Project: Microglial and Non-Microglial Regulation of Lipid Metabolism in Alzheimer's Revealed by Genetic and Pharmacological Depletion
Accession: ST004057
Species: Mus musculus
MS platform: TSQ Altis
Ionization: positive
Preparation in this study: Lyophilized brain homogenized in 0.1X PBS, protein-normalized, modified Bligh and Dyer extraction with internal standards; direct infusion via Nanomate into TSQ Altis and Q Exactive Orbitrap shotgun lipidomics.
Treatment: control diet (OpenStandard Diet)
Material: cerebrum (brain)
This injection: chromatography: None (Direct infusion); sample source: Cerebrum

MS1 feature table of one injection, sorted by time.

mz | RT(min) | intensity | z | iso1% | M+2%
544.7 | 12.18 | 1.0e5 | - | - | -
570.7 | 12.18 | 9.9e4 | - | - | -
951.7 | 12.18 | 9.6e4 | - | - | -
634.1 | 12.18 | 8.9e4 | - | - | -
583.9 | 12.18 | 8.3e4 | - | - | -
544.4 | 12.19 | 1.2e5 | - | - | -
912.3 | 12.19 | 1.2e5 | - | - | -
938.0 | 12.19 | 9.5e4 | - | - | -
636.6 | 12.19 | 9.4e4 | - | - | -
565.6 | 12.19 | 8.6e4 | - | - | -
878.8 | 12.21 | 1.4e5 | 1 | 79 | -
914.5 | 12.21 | 1.4e5 | 1 | 88 | -
615.7 | 12.21 | 1.3e5 | - | - | -
713.8 | 12.21 | 1.2e5 | - | - | -
671.8 | 12.21 | 1.2e5 | - | - | -
651.0 | 12.21 | 1.1e5 | - | - | -
877.9 | 12.21 | 1.1e5 | - | - | -
926.0 | 12.21 | 8.8e4 | 1 | 93 | -
577.2 | 12.21 | 7.9e4 | - | - | -
962.4 | 12.21 | 7.8e4 | - | - | -
720.6 | 12.23 | 1.6e5 | - | - | -
874.4 | 12.23 | 1.5e5 | - | - | -
881.8 | 12.23 | 1.2e5 | - | - | -
616.9 | 12.23 | 1.1e5 | - | - | -
616.1 | 12.23 | 1.1e5 | - | - | -
939.1 | 12.23 | 1.1e5 | - | - | -
677.8 | 12.23 | 9.3e4 | - | - | -
711.8 | 12.24 | 1.7e5 | - | - | -
898.6 | 12.24 | 1.5e5 | - | - | -
920.8 | 12.24 | 1.2e5 | - | - | -
923.7 | 12.24 | 1.1e5 | - | - | -
953.1 | 12.24 | 1.0e5 | - | - | -
744.8 | 12.26 | 1.4e5 | - | - | -
979.7 | 12.26 | 1.1e5 | - | - | -
990.6 | 12.26 | 1.0e5 | - | - | -
963.9 | 12.26 | 1.0e5 | - | - | -
609.9 | 12.26 | 9.8e4 | - | - | -
927.7 | 12.26 | 9.8e4 | - | - | -
951.3 | 12.26 | 9.6e4 | 1 | 78 | -
655.7 | 12.26 | 9.5e4 | - | - | -
958.7 | 12.26 | 9.1e4 | - | - | -
538.6 | 12.26 | 8.3e4 | - | - | -
685.8 | 12.28 | 1.4e5 | - | - | -
730.0 | 12.28 | 1.3e5 | - | - | -
649.7 | 12.28 | 1.0e5 | - | - | -
944.0 | 12.28 | 7.8e4 | - | - | -
587.8 | 12.28 | 7.8e4 | - | - | -
899.2 | 12.29 | 1.6e5 | - | - | -
536.8 | 12.29 | 1.4e5 | - | - | -
645.2 | 12.29 | 1.2e5 | - | - | -
602.7 | 12.29 | 1.2e5 | - | - | -
936.4 | 12.29 | 1.2e5 | - | - | -
971.9 | 12.29 | 1.2e5 | - | - | -
892.0 | 12.29 | 1.2e5 | - | - | -
715.3 | 12.29 | 1.1e5 | - | - | -
916.8 | 12.29 | 1.1e5 | - | - | -
594.6 | 12.29 | 1.1e5 | - | - | -
650.0 | 12.29 | 1.0e5 | - | - | -
998.0 | 12.29 | 1.0e5 | - | - | -
905.9 | 12.29 | 9.7e4 | - | - | -
909.0 | 12.29 | 9.6e4 | - | - | -
586.7 | 12.29 | 8.9e4 | - | - | -
733.8 | 12.31 | 1.6e5 | - | - | -
624.9 | 12.31 | 1.6e5 | - | - | -
618.9 | 12.31 | 1.3e5 | - | - | -
894.8 | 12.31 | 1.2e5 | - | - | -
663.0 | 12.31 | 1.2e5 | - | - | -
656.8 | 12.31 | 1.0e5 | - | - | -
518.9 | 12.31 | 7.8e4 | - | - | -
572.7 | 12.33 | 1.3e5 | - | - | -
559.4 | 12.33 | 1.2e5 | - | - | -
628.3 | 12.33 | 1.2e5 | - | - | -
560.3 | 12.33 | 1.1e5 | - | - | -
946.3 | 12.33 | 1.1e5 | - | - | -
961.9 | 12.33 | 6.5e4 | - | - | -
511.6 | 12.33 | 6.1e4 | - | - | -
629.7 | 12.34 | 1.5e5 | - | - | -
688.1 | 12.34 | 1.4e5 | - | - | -
585.9 | 12.34 | 1.0e5 | - | - | -
591.4 | 12.34 | 9.5e4 | - | - | -
997.4 | 12.34 | 9.1e4 | - | - | -
631.2 | 12.36 | 1.3e5 | - | - | -
970.8 | 12.36 | 1.2e5 | - | - | -
984.7 | 12.36 | 1.1e5 | - | - | -
620.5 | 12.36 | 9.9e4 | - | - | -
665.6 | 12.36 | 9.9e4 | - | - | -
936.0 | 12.36 | 9.9e4 | - | - | -
957.0 | 12.36 | 9.4e4 | - | - | -
568.2 | 12.36 | 7.5e4 | - | - | -
964.7 | 12.36 | 7.4e4 | - | - | -
582.9 | 12.38 | 1.2e5 | - | - | -
633.0 | 12.38 | 1.2e5 | - | - | -
662.6 | 12.38 | 1.2e5 | - | - | -
728.8 | 12.38 | 9.6e4 | - | - | -
960.0 | 12.38 | 9.6e4 | - | - | -
599.6 | 12.38 | 8.9e4 | - | - | -
913.9 | 12.39 | 1.7e5 | - | - | -
859.9 | 12.39 | 1.4e5 | - | - | -
874.7 | 12.39 | 1.3e5 | - | - | -
677.5 | 12.39 | 1.2e5 | - | - | -
888.9 | 12.39 | 1.1e5 | - | - | -
510.6 | 12.39 | 1.0e5 | - | - | -
576.3 | 12.39 | 9.0e4 | - | - | -
847.0 | 12.41 | 1.7e5 | - | - | -
883.4 | 12.41 | 1.4e5 | - | - | -
882.2 | 12.41 | 1.2e5 | - | - | -
918.7 | 12.41 | 1.2e5 | - | - | -
531.7 | 12.41 | 7.8e4 | - | - | -
856.7 | 12.43 | 1.8e5 | - | - | -
865.9 | 12.43 | 1.5e5 | - | - | -
990.9 | 12.43 | 1.1e5 | - | - | -
907.7 | 12.43 | 1.1e5 | - | - | -
979.0 | 12.43 | 8.8e4 | - | - | -
969.3 | 12.43 | 8.8e4 | - | - | -
926.9 | 12.43 | 8.7e4 | - | - | -
617.0 | 12.44 | 1.2e5 | - | - | -
635.7 | 12.44 | 1.1e5 | - | - | -
934.3 | 12.44 | 1.1e5 | - | - | -
545.7 | 12.44 | 9.8e4 | - | - | -
944.8 | 12.44 | 7.9e4 | - | - | -
657.2 | 12.44 | 7.7e4 | - | - | -
622.1 | 12.44 | 7.5e4 | - | - | -
729.4 | 12.46 | 1.5e5 | - | - | -
614.5 | 12.46 | 1.2e5 | - | - | -
587.1 | 12.46 | 1.1e5 | - | - | -
990.2 | 12.46 | 9.9e4 | - | - | -
577.4 | 12.46 | 9.4e4 | - | - | -
564.8 | 12.46 | 9.3e4 | - | - | -
504.3 | 12.46 | 9.1e4 | - | - | -
910.8 | 12.46 | 9.0e4 | - | - | -
575.7 | 12.46 | 7.8e4 | - | - | -
603.3 | 12.48 | 1.5e5 | - | - | -
864.0 | 12.48 | 1.4e5 | - | - | -
903.3 | 12.48 | 1.3e5 | - | - | -
913.1 | 12.48 | 1.2e5 | - | - | -
935.7 | 12.48 | 1.1e5 | - | - | -
613.7 | 12.48 | 1.1e5 | - | - | -
658.6 | 12.48 | 1.0e5 | - | - | -
623.2 | 12.49 | 1.4e5 | - | - | -
619.4 | 12.49 | 1.2e5 | - | - | -
574.1 | 12.49 | 1.2e5 | - | - | -
991.6 | 12.49 | 1.1e5 | - | - | -
540.6 | 12.49 | 1.1e5 | - | - | -
600.7 | 12.49 | 1.1e5 | - | - | -
964.4 | 12.49 | 9.8e4 | - | - | -
940.9 | 12.49 | 9.3e4 | - | - | -
973.1 | 12.49 | 9.1e4 | - | - | -
607.2 | 12.49 | 8.4e4 | - | - | -
555.9 | 12.49 | 7.1e4 | - | - | -
868.4 | 12.51 | 1.5e5 | 1 | 86 | -
596.2 | 12.51 | 1.3e5 | - | - | -
709.1 | 12.51 | 1.2e5 | - | - | -
949.0 | 12.51 | 1.2e5 | - | - | -
558.6 | 12.51 | 1.1e5 | - | - | -
529.1 | 12.51 | 1.0e5 | - | - | -
925.2 | 12.51 | 1.0e5 | - | - | -
940.4 | 12.51 | 1.0e5 | - | - | -
907.4 | 12.51 | 1.0e5 | - | - | -
929.3 | 12.51 | 9.8e4 | - | - | -
617.9 | 12.51 | 8.5e4 | - | - | -
826.3 | 12.53 | 2.2e5 | 1 | 72 | -
730.3 | 12.53 | 2.2e5 | - | - | -
691.5 | 12.53 | 1.3e5 | - | - | -
878.1 | 12.53 | 1.3e5 | - | - | -
685.6 | 12.53 | 1.2e5 | - | - | -
706.3 | 12.53 | 1.1e5 | - | - | -
998.5 | 12.53 | 1.0e5 | - | - | -
578.6 | 12.53 | 8.7e4 | - | - | -
836.8 | 12.54 | 2.2e5 | - | - | -
625.4 | 12.54 | 1.3e5 | - | - | -
649.4 | 12.54 | 1.3e5 | - | - | -
668.5 | 12.54 | 1.3e5 | - | - | -
636.7 | 12.54 | 1.2e5 | - | - | -
604.6 | 12.54 | 1.2e5 | - | - | -
714.1 | 12.54 | 1.1e5 | - | - | -
958.7 | 12.54 | 9.6e4 | - | - | -
964.9 | 12.54 | 8.9e4 | - | - | -
642.5 | 12.54 | 8.5e4 | - | - | -
932.3 | 12.56 | 1.3e5 | - | - | -
728.7 | 12.56 | 1.3e5 | - | - | -
971.7 | 12.56 | 1.2e5 | - | - | -
887.1 | 12.56 | 1.1e5 | - | - | -
985.1 | 12.56 | 1.0e5 | - | - | -
845.9 | 12.56 | 1.0e5 | - | - | -
671.9 | 12.56 | 9.0e4 | - | - | -
670.8 | 12.56 | 8.4e4 | - | - | -
562.1 | 12.56 | 8.3e4 | - | - | -
911.1 | 12.56 | 7.0e4 | - | - | -
732.1 | 12.58 | 1.9e5 | - | - | -
594.9 | 12.58 | 1.3e5 | - | - | -
667.2 | 12.58 | 1.3e5 | - | - | -
896.3 | 12.58 | 1.2e5 | - | - | -
926.6 | 12.58 | 1.1e5 | - | - | -
665.0 | 12.58 | 1.0e5 | - | - | -
610.3 | 12.58 | 1.0e5 | - | - | -
581.5 | 12.58 | 7.8e4 | - | - | -
562.6 | 12.58 | 6.2e4 | - | - | -
732.9 | 12.59 | 1.5e5 | - | - | -
918.1 | 12.59 | 1.2e5 | - | - | -
546.5 | 12.59 | 1.1e5 | - | - | -
